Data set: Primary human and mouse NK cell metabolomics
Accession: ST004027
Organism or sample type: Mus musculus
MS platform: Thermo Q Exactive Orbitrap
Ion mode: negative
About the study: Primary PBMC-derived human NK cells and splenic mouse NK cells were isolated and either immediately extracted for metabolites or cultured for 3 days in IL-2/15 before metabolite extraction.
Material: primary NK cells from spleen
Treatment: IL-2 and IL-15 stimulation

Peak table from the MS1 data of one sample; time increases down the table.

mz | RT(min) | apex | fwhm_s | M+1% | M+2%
378.045 | 17.52 | 9.7e3 | 128 | - | -
272.922 | 17.52 | 9.5e3 | 73 | - | -
98.979 | 17.52 | 8.6e3 | 94 | - | -
297.244 | 17.52 | 8.0e3 | 112 | - | -
101.064 | 17.52 | 7.0e3 | 20 | - | -
247.965 | 17.52 | 7.0e3 | 32 | - | -
168.066 | 17.52 | 6.1e3 | 38 | - | -
194.905 | 17.56 | 3.4e4 | 235 | - | -
228.932 | 17.56 | 1.5e4 | 40 | - | -
156.012 | 17.56 | 6.7e3 | 33 | - | -
180.958 | 17.60 | 1.8e4 | 20 | - | -
247.155 | 17.60 | 7.7e3 | 13 | - | -
556.996 | 17.60 | 6.6e3 | 35 | - | -
232.925 | 17.64 | 1.6e4 | 135 | - | -
168.058 | 17.64 | 7.9e3 | 70 | - | -
276.932 | 17.64 | 6.5e3 | 43 | - | -
153.066 | 17.64 | 6.2e3 | 22 | - | -
389.219 | 17.64 | 5.0e3 | 18 | - | -
162.959 | 17.68 | 2.0e4 | 25 | - | -
100.003 | 17.68 | 1.0e4 | 10 | - | -
303.145 | 17.68 | 9.6e3 | 85 | - | -
269.103 | 17.68 | 7.4e3 | 52 | - | -
194.082 | 17.68 | 7.3e3 | 63 | - | -
313.166 | 17.68 | 6.7e3 | 35 | - | -
250.941 | 17.68 | 6.7e3 | 70 | - | -
92.042 | 17.68 | 5.9e3 | 48 | - | -
123.946 | 17.73 | 9.7e3 | 12 | - | -
251.947 | 17.73 | 7.8e3 | 40 | - | -
391.198 | 17.73 | 7.7e3 | 75 | - | -
123.988 | 17.73 | 7.0e3 | 38 | - | -
186.077 | 17.73 | 5.5e3 | 37 | - | -
182.955 | 17.76 | 3.0e4 | 80 | - | -
101.056 | 17.76 | 1.6e4 | 76 | - | -
122.988 | 17.76 | 8.6e3 | 98 | - | -
543.524 | 17.76 | 8.5e3 | 44 | - | -
312.172 | 17.76 | 8.2e3 | 100 | - | -
319.140 | 17.76 | 7.0e3 | 74 | - | -
102.019 | 17.81 | 7.2e3 | 28 | - | -
259.083 | 17.81 | 6.6e3 | 20 | - | -
155.946 | 17.81 | 4.8e3 | 35 | - | -
91.077 | 17.85 | 1.3e4 | 22 | - | -
272.081 | 17.85 | 5.8e3 | 35 | - | -
173.957 | 17.89 | 2.0e4 | 166 | - | -
101.063 | 17.89 | 1.5e4 | 33 | - | -
246.930 | 17.89 | 9.2e3 | 66 | - | -
99.032 | 17.89 | 7.7e3 | 215 | - | -
206.075 | 17.89 | 7.6e3 | 83 | - | -
247.155 | 17.89 | 7.1e3 | 30 | - | -
225.077 | 17.89 | 6.8e3 | 25 | - | -
170.090 | 17.89 | 4.6e3 | 28 | - | -
331.140 | 17.93 | 7.5e3 | 35 | - | -
318.164 | 17.93 | 7.3e3 | 38 | - | -
370.852 | 17.93 | 6.9e3 | 23 | - | -
269.140 | 17.93 | 6.9e3 | 63 | - | -
175.097 | 17.93 | 6.7e3 | 35 | - | -
192.059 | 17.93 | 6.2e3 | 48 | - | -
195.905 | 17.93 | 6.2e3 | 103 | - | -
313.931 | 17.98 | 1.1e4 | 105 | - | -
228.958 | 17.98 | 1.0e4 | 58 | - | -
103.003 | 17.98 | 8.4e3 | 98 | - | -
186.077 | 17.98 | 5.8e3 | 48 | - | -
182.955 | 18.02 | 2.9e4 | 129 | - | -
217.071 | 18.02 | 1.0e4 | 67 | - | -
146.965 | 18.02 | 7.9e3 | 30 | - | -
328.156 | 18.06 | 7.9e3 | 112 | - | -
305.161 | 18.06 | 7.2e3 | 63 | - | -
182.895 | 18.06 | 6.7e3 | 15 | - | -
197.020 | 18.10 | 8.1e3 | 115 | - | -
336.867 | 18.10 | 4.7e3 | 15 | - | -
100.003 | 18.15 | 1.4e4 | 28 | - | -
101.063 | 18.15 | 1.4e4 | 13 | - | -
99.033 | 18.15 | 7.6e3 | 60 | - | -
101.988 | 18.15 | 6.8e3 | 75 | - | -
644.535 | 18.19 | 1.4e4 | 33 | - | -
99.044 | 18.19 | 1.3e4 | 45 | - | -
357.192 | 18.19 | 9.8e3 | 196 | - | -
513.025 | 18.19 | 9.5e3 | 80 | - | -
162.960 | 18.23 | 1.9e4 | 56 | - | -
174.954 | 18.23 | 1.3e4 | 63 | - | -
191.092 | 18.23 | 1.3e4 | 160 | - | -
498.828 | 18.23 | 8.9e3 | 78 | - | -
144.074 | 18.23 | 6.8e3 | 48 | - | -
178.962 | 18.23 | 6.3e3 | 28 | - | -
74.032 | 18.23 | 4.9e3 | 20 | - | -
184.983 | 18.23 | 4.5e3 | 12 | - | -
338.986 | 18.27 | 5.5e3 | 35 | - | -
214.071 | 18.27 | 4.6e3 | 28 | - | -
312.993 | 18.31 | 5.3e3 | 25 | - | -
198.077 | 18.31 | 5.2e3 | 25 | - | -
121.040 | 18.35 | 1.0e4 | 250 | - | -
372.877 | 18.35 | 7.8e3 | 38 | - | -
247.082 | 18.35 | 7.2e3 | 124 | - | -
305.124 | 18.35 | 6.3e3 | 38 | - | -
272.883 | 18.35 | 4.9e3 | 25 | - | -
101.063 | 18.40 | 1.5e4 | 48 | - | -
222.915 | 18.40 | 1.0e4 | 113 | - | -
229.072 | 18.44 | 1.2e4 | 70 | - | -
99.044 | 18.44 | 1.2e4 | 18 | - | -
114.055 | 18.44 | 9.1e3 | 35 | - | -
289.166 | 18.44 | 7.8e3 | 81 | - | -
512.522 | 18.48 | 1.7e4 | 20 | - | -
393.862 | 18.48 | 7.3e3 | 31 | - | -
145.000 | 18.48 | 6.2e3 | 25 | - | -
97.028 | 18.48 | 5.9e3 | 38 | - | -
156.939 | 18.48 | 5.8e3 | 33 | - | -
123.988 | 18.48 | 5.5e3 | 43 | - | -
89.060 | 18.48 | 4.9e3 | 23 | - | -
192.059 | 18.52 | 7.3e3 | 28 | - | -
139.022 | 18.52 | 5.0e3 | 25 | - | -
255.197 | 18.57 | 9.4e3 | 60 | - | -
155.001 | 18.57 | 8.1e3 | 76 | - | -
261.150 | 18.57 | 7.3e3 | 100 | - | -
138.941 | 18.57 | 7.2e3 | 43 | - | -
252.945 | 18.57 | 4.9e3 | 18 | - | -
133.065 | 18.61 | 8.6e3 | 111 | - | -
193.071 | 18.61 | 7.1e3 | 43 | - | -
214.189 | 18.61 | 5.7e3 | 22 | - | -
241.072 | 18.65 | 7.9e3 | 83 | - | -
313.166 | 18.65 | 7.7e3 | 104 | - | -
164.954 | 18.65 | 7.5e3 | 86 | - | -
398.868 | 18.65 | 6.2e3 | 20 | - | -
153.055 | 18.65 | 5.7e3 | 28 | - | -
389.218 | 18.69 | 7.2e3 | 25 | - | -
101.010 | 18.69 | 7.1e3 | 42 | - | -
269.140 | 18.69 | 6.8e3 | 22 | - | -
271.192 | 18.69 | 6.8e3 | 86 | - | -
168.058 | 18.69 | 6.3e3 | 53 | - | -
371.066 | 18.69 | 5.9e3 | 53 | - | -
330.860 | 18.69 | 5.8e3 | 18 | - | -
636.023 | 18.73 | 1.1e4 | 58 | - | -
644.537 | 18.73 | 1.0e4 | 22 | - | -
382.207 | 18.73 | 9.8e3 | 63 | - | -
166.014 | 18.73 | 7.6e3 | 70 | - | -
93.018 | 18.73 | 7.3e3 | 17 | - | -
247.155 | 18.73 | 6.6e3 | 75 | - | -
236.105 | 18.73 | 6.1e3 | 25 | - | -
283.155 | 18.73 | 5.4e3 | 20 | - | -
283.119 | 18.73 | 4.9e3 | 30 | - | -
99.044 | 18.78 | 1.1e4 | 20 | - | -
174.918 | 18.78 | 7.8e3 | 80 | - | -
124.001 | 18.78 | 7.0e3 | 40 | - | -
125.096 | 18.78 | 5.9e3 | 20 | - | -
204.899 | 18.78 | 4.7e3 | 15 | - | -
146.965 | 18.78 | 4.3e3 | 20 | - | -
433.999 | 18.81 | 1.0e4 | 156 | - | -
287.150 | 18.81 | 7.2e3 | 58 | - | -
308.143 | 18.81 | 7.1e3 | 40 | - | -
331.140 | 18.81 | 4.5e3 | 17 | - | -
157.909 | 18.85 | 1.1e4 | 45 | - | -
128.071 | 18.85 | 1.0e4 | 111 | - | -
715.051 | 18.85 | 8.9e3 | 68 | - | -
182.898 | 18.85 | 8.6e3 | 20 | - | -
76.990 | 18.85 | 7.8e3 | 45 | - | -
270.893 | 18.85 | 7.1e3 | 106 | - | -
160.909 | 18.90 | 1.9e4 | 43 | - | -
317.197 | 18.90 | 8.4e3 | 140 | - | -
239.092 | 18.90 | 7.9e3 | 48 | - | -
153.066 | 18.90 | 6.7e3 | 70 | - | -
149.024 | 18.90 | 5.5e3 | 20 | - | -
345.155 | 18.90 | 5.5e3 | 23 | - | -
158.908 | 18.94 | 1.4e4 | 35 | - | -
123.946 | 18.94 | 1.1e4 | 65 | - | -
102.019 | 18.94 | 8.4e3 | 20 | - | -
168.030 | 18.94 | 6.9e3 | 85 | - | -
175.097 | 18.94 | 6.5e3 | 17 | - | -
254.176 | 18.94 | 5.5e3 | 20 | - | -
154.050 | 18.94 | 5.4e3 | 33 | - | -
144.999 | 18.98 | 1.0e4 | 13 | - | -
170.118 | 18.98 | 8.6e3 | 138 | - | -
215.056 | 18.98 | 7.9e3 | 83 | - | -
122.025 | 18.98 | 7.1e3 | 35 | - | -
158.090 | 18.98 | 6.4e3 | 20 | - | -
289.166 | 18.98 | 4.3e3 | 15 | - | -
450.021 | 19.02 | 1.1e4 | 78 | - | -
543.524 | 19.02 | 7.4e3 | 20 | - | -
292.149 | 19.02 | 6.9e3 | 45 | - | -
350.895 | 19.02 | 6.3e3 | 45 | - | -
168.066 | 19.02 | 5.4e3 | 58 | - | -
200.933 | 19.02 | 4.9e3 | 12 | - | -
200.898 | 19.07 | 1.7e4 | 33 | - | -
99.044 | 19.07 | 1.4e4 | 28 | - | -
167.053 | 19.07 | 9.6e3 | 222 | - | -
269.103 | 19.07 | 8.1e3 | 78 | - | -
301.129 | 19.07 | 7.2e3 | 155 | - | -
271.192 | 19.07 | 6.7e3 | 45 | - | -
100.003 | 19.11 | 1.2e4 | 33 | - | -
183.031 | 19.11 | 8.8e3 | 121 | - | -
234.158 | 19.11 | 8.2e3 | 106 | - | -
182.952 | 19.15 | 1.1e4 | 20 | - | -
153.055 | 19.15 | 7.4e3 | 203 | - | -
348.870 | 19.15 | 7.2e3 | 23 | - | -
194.082 | 19.15 | 7.1e3 | 45 | - | -
167.023 | 19.19 | 9.1e3 | 150 | - | -
246.930 | 19.19 | 7.8e3 | 12 | - | -
294.938 | 19.19 | 6.3e3 | 70 | - | -
186.077 | 19.23 | 6.4e3 | 43 | - | -
93.018 | 19.23 | 6.0e3 | 38 | - | -
318.164 | 19.23 | 5.7e3 | 13 | - | -
408.837 | 19.23 | 5.6e3 | 18 | - | -
215.165 | 19.23 | 5.6e3 | 10 | - | -
101.035 | 19.23 | 4.8e3 | 43 | - | -
272.081 | 19.27 | 8.7e3 | 68 | - | -
242.220 | 19.27 | 8.4e3 | 20 | - | -
269.140 | 19.27 | 7.9e3 | 46 | - | -
684.048 | 19.27 | 6.8e3 | 33 | - | -
136.991 | 19.36 | 5.2e3 | 18 | - | -
101.056 | 19.40 | 1.6e4 | 43 | - | -
287.187 | 19.40 | 1.5e4 | 61 | - | -
122.988 | 19.40 | 7.9e3 | 48 | - | -
181.087 | 19.40 | 7.3e3 | 26 | - | -
125.096 | 19.40 | 6.7e3 | 25 | - | -
92.024 | 19.40 | 5.9e3 | 48 | - | -
184.984 | 19.40 | 5.8e3 | 20 | - | -
244.983 | 19.44 | 9.7e3 | 25 | - | -
211.097 | 19.44 | 9.3e3 | 68 | - | -
123.044 | 19.44 | 6.2e3 | 23 | - | -
99.044 | 19.48 | 9.4e3 | 15 | - | -
189.040 | 19.48 | 8.9e3 | 220 | - | -
206.950 | 19.48 | 7.9e3 | 13 | - | -
389.219 | 19.48 | 7.6e3 | 20 | - | -
158.090 | 19.48 | 7.3e3 | 31 | - | -
492.871 | 19.48 | 7.0e3 | 20 | - | -
236.953 | 19.48 | 5.5e3 | 28 | - | -
430.819 | 19.48 | 5.1e3 | 55 | - | -
349.187 | 19.53 | 1.2e4 | 345 | - | -
112.960 | 19.53 | 8.4e3 | 148 | - | -
138.941 | 19.53 | 7.4e3 | 30 | - | -
297.047 | 19.53 | 7.2e3 | 20 | - | -
305.124 | 19.53 | 7.2e3 | 73 | - | -
260.122 | 19.53 | 7.1e3 | 45 | - | -
476.845 | 19.53 | 6.5e3 | 56 | - | -
253.145 | 19.53 | 6.3e3 | 98 | - | -
116.034 | 19.53 | 6.0e3 | 38 | - | -
268.071 | 19.53 | 5.7e3 | 71 | - | -
95.005 | 19.53 | 5.6e3 | 91 | - | -
203.056 | 19.57 | 7.5e3 | 123 | - | -
297.243 | 19.57 | 6.1e3 | 40 | - | -
435.000 | 19.57 | 5.1e3 | 15 | - | -
123.946 | 19.62 | 8.7e3 | 60 | - | -
224.093 | 19.62 | 8.2e3 | 55 | - | -
372.877 | 19.62 | 7.0e3 | 28 | - | -
144.074 | 19.62 | 6.9e3 | 50 | - | -
197.020 | 19.62 | 5.6e3 | 28 | - | -
182.955 | 19.66 | 2.6e4 | 30 | - | -
644.535 | 19.66 | 1.1e4 | 77 | - | -
513.023 | 19.66 | 9.1e3 | 83 | - | -
110.071 | 19.66 | 8.4e3 | 208 | - | -
225.077 | 19.66 | 7.0e3 | 48 | - | -
605.523 | 19.66 | 5.7e3 | 23 | - | -
312.993 | 19.66 | 5.3e3 | 25 | - | -
211.108 | 19.66 | 4.7e3 | 18 | - | -
146.053 | 19.70 | 8.5e3 | 78 | - | -
269.103 | 19.70 | 7.8e3 | 12 | - | -
137.027 | 19.70 | 6.1e3 | 25 | - | -
405.213 | 19.70 | 5.9e3 | 15 | - | -
114.935 | 19.70 | 5.5e3 | 15 | - | -
122.026 | 19.74 | 7.2e3 | 46 | - | -
255.088 | 19.74 | 6.6e3 | 103 | - | -
481.020 | 19.78 | 1.7e4 | 23 | - | -
133.065 | 19.78 | 8.4e3 | 75 | - | -
153.066 | 19.78 | 5.4e3 | 30 | - | -
303.181 | 19.78 | 5.2e3 | 23 | - | -
99.044 | 19.82 | 1.5e4 | 20 | - | -
100.003 | 19.82 | 1.2e4 | 25 | - | -
287.150 | 19.82 | 8.6e3 | 65 | - | -
98.978 | 19.82 | 8.5e3 | 325 | - | -
373.187 | 19.82 | 8.2e3 | 198 | - | -
319.140 | 19.82 | 8.1e3 | 25 | - | -
239.060 | 19.82 | 7.7e3 | 17 | - | -
244.119 | 19.82 | 6.7e3 | 33 | - | -
273.171 | 19.82 | 6.7e3 | 18 | - | -
312.172 | 19.82 | 6.1e3 | 45 | - | -
574.524 | 19.82 | 6.0e3 | 20 | - | -
99.009 | 19.87 | 2.0e4 | 107 | - | -
165.026 | 19.87 | 7.3e3 | 18 | - | -
498.827 | 19.87 | 6.9e3 | 22 | - | -
139.022 | 19.87 | 5.8e3 | 33 | - | -
178.975 | 19.91 | 1.6e4 | 82 | - | -
193.071 | 19.91 | 8.0e3 | 45 | - | -
205.054 | 19.91 | 6.7e3 | 17 | - | -
146.045 | 19.91 | 6.5e3 | 30 | - | -
348.871 | 19.91 | 6.4e3 | 18 | - | -
331.140 | 19.91 | 6.1e3 | 45 | - | -
308.143 | 19.91 | 5.7e3 | 25 | - | -
72.969 | 19.91 | 4.8e3 | 20 | - | -
163.039 | 19.95 | 9.5e3 | 308 | - | -
315.181 | 19.95 | 7.5e3 | 18 | - | -
239.092 | 19.95 | 7.1e3 | 45 | - | -
389.218 | 19.95 | 4.4e3 | 20 | - | -
99.044 | 19.99 | 1.3e4 | 18 | - | -
222.915 | 19.99 | 8.6e3 | 99 | - | -
305.161 | 19.99 | 8.2e3 | 117 | - | -
279.109 | 19.99 | 4.6e3 | 12 | - | -
345.156 | 19.99 | 4.6e3 | 15 | - | -
653.049 | 20.03 | 1.3e4 | 33 | - | -
318.164 | 20.03 | 7.8e3 | 58 | - | -
313.931 | 20.03 | 6.4e3 | 25 | - | -
207.050 | 20.07 | 7.5e3 | 25 | - | -
224.093 | 20.12 | 6.6e3 | 17 | - | -
271.192 | 20.12 | 5.7e3 | 15 | - | -
212.950 | 20.12 | 5.5e3 | 45 | - | -
239.060 | 20.15 | 5.7e3 | 54 | - | -
88.003 | 20.20 | 2.2e4 | 20 | - | -
354.878 | 20.20 | 1.3e4 | 67 | - | -
211.097 | 20.20 | 9.3e3 | 48 | - | -
129.030 | 20.20 | 8.4e3 | 52 | - | -
393.863 | 20.20 | 8.1e3 | 122 | - | -
283.119 | 20.20 | 7.9e3 | 81 | - | -
297.047 | 20.20 | 6.7e3 | 52 | - | -
241.181 | 20.20 | 6.3e3 | 25 | - | -
154.050 | 20.20 | 6.3e3 | 45 | - | -
289.166 | 20.20 | 6.1e3 | 18 | - | -
127.014 | 20.20 | 6.0e3 | 22 | - | -
182.955 | 20.24 | 2.5e4 | 60 | - | -
314.886 | 20.24 | 2.1e4 | 285 | - | -
137.003 | 20.24 | 1.2e4 | 87 | - | -
179.071 | 20.24 | 8.8e3 | 260 | - | -
114.055 | 20.24 | 8.8e3 | 162 | - | -
317.197 | 20.24 | 8.5e3 | 42 | - | -
170.090 | 20.24 | 6.4e3 | 22 | - | -
254.103 | 20.24 | 6.0e3 | 17 | - | -
101.010 | 20.24 | 5.3e3 | 50 | - | -
182.956 | 20.28 | 2.6e4 | 74 | - | -
155.001 | 20.28 | 8.8e3 | 97 | - | -
164.954 | 20.28 | 8.6e3 | 35 | - | -
123.988 | 20.28 | 8.2e3 | 90 | - | -
102.019 | 20.28 | 7.6e3 | 37 | - | -
313.166 | 20.28 | 6.4e3 | 30 | - | -
388.892 | 20.28 | 5.6e3 | 40 | - | -
212.093 | 20.28 | 4.8e3 | 29 | - | -
198.949 | 20.32 | 2.1e4 | 240 | - | -
162.957 | 20.32 | 1.7e4 | 81 | - | -
269.103 | 20.32 | 9.6e3 | 35 | - | -
122.967 | 20.32 | 8.3e3 | 55 | - | -
484.880 | 20.32 | 7.3e3 | 77 | - | -
408.838 | 20.32 | 6.0e3 | 53 | - | -
331.140 | 20.32 | 6.0e3 | 17 | - | -
206.949 | 20.32 | 5.4e3 | 17 | - | -
175.097 | 20.32 | 5.3e3 | 25 | - | -
216.960 | 20.36 | 1.4e4 | 117 | - | -
270.893 | 20.36 | 8.8e3 | 42 | - | -
247.082 | 20.36 | 7.8e3 | 20 | - | -
183.138 | 20.36 | 7.4e3 | 27 | - | -
118.957 | 20.36 | 7.1e3 | 35 | - | -
378.045 | 20.36 | 6.9e3 | 27 | - | -
118.008 | 20.40 | 1.8e4 | 285 | - | -
323.135 | 20.40 | 9.6e3 | 280 | - | -
382.207 | 20.40 | 8.7e3 | 67 | - | -
122.025 | 20.40 | 8.5e3 | 54 | - | -
268.071 | 20.40 | 8.2e3 | 66 | - | -
211.108 | 20.40 | 6.8e3 | 23 | - | -
146.045 | 20.40 | 6.7e3 | 29 | - | -
526.848 | 20.40 | 5.8e3 | 57 | - | -
392.863 | 20.45 | 2.9e4 | 344 | - | -
331.000 | 20.45 | 1.0e4 | 17 | - | -
287.114 | 20.45 | 1.0e4 | 105 | - | -
335.171 | 20.45 | 9.7e3 | 181 | - | -
100.003 | 20.45 | 9.5e3 | 13 | - | -
330.860 | 20.45 | 5.3e3 | 27 | - | -
101.035 | 20.45 | 4.7e3 | 30 | - | -
408.899 | 20.49 | 1.3e4 | 202 | - | -
294.938 | 20.49 | 1.1e4 | 59 | - | -
244.983 | 20.49 | 8.9e3 | 175 | - | -
244.119 | 20.49 | 7.5e3 | 152 | - | -
170.101 | 20.49 | 7.5e3 | 27 | - | -
158.090 | 20.49 | 7.0e3 | 12 | - | -
75.994 | 20.49 | 6.7e3 | 35 | - | -
308.143 | 20.49 | 6.2e3 | 22 | - | -
332.897 | 20.53 | 2.6e4 | 285 | - | -
182.957 | 20.53 | 2.2e4 | 14 | - | -
149.024 | 20.53 | 5.9e3 | 12 | - | -
254.919 | 20.57 | 2.8e4 | 328 | - | -
99.044 | 20.57 | 1.4e4 | 27 | - | -
221.067 | 20.57 | 9.7e3 | 225 | - | -
271.192 | 20.57 | 7.4e3 | 22 | - | -
156.942 | 20.62 | 1.7e4 | 230 | - | -
152.970 | 20.62 | 1.0e4 | 125 | - | -
152.983 | 20.62 | 1.0e4 | 89 | - | -
251.165 | 20.62 | 8.3e3 | 42 | - | -
310.915 | 20.62 | 7.4e3 | 106 | - | -
153.066 | 20.62 | 7.1e3 | 52 | - | -
498.827 | 20.62 | 6.9e3 | 32 | - | -
214.189 | 20.62 | 5.8e3 | 34 | - | -
178.933 | 20.62 | 5.8e3 | 22 | - | -
154.971 | 20.65 | 2.2e4 | 149 | - | -
372.915 | 20.65 | 1.8e4 | 245 | - | -
251.947 | 20.65 | 1.3e4 | 49 | - | -
186.077 | 20.65 | 7.9e3 | 102 | - | -
125.096 | 20.65 | 7.4e3 | 59 | - | -
261.150 | 20.65 | 7.0e3 | 87 | - | -
269.140 | 20.65 | 7.0e3 | 62 | - | -
476.846 | 20.65 | 6.7e3 | 91 | - | -
92.042 | 20.65 | 5.8e3 | 29 | - | -
100.003 | 20.69 | 1.0e4 | 32 | - | -
329.161 | 20.69 | 8.4e3 | 294 | - | -
103.003 | 20.69 | 8.2e3 | 155 | - | -
241.072 | 20.69 | 7.9e3 | 102 | - | -
285.171 | 20.69 | 7.3e3 | 64 | - | -
236.105 | 20.69 | 7.1e3 | 49 | - | -
257.240 | 20.69 | 5.7e3 | 27 | - | -
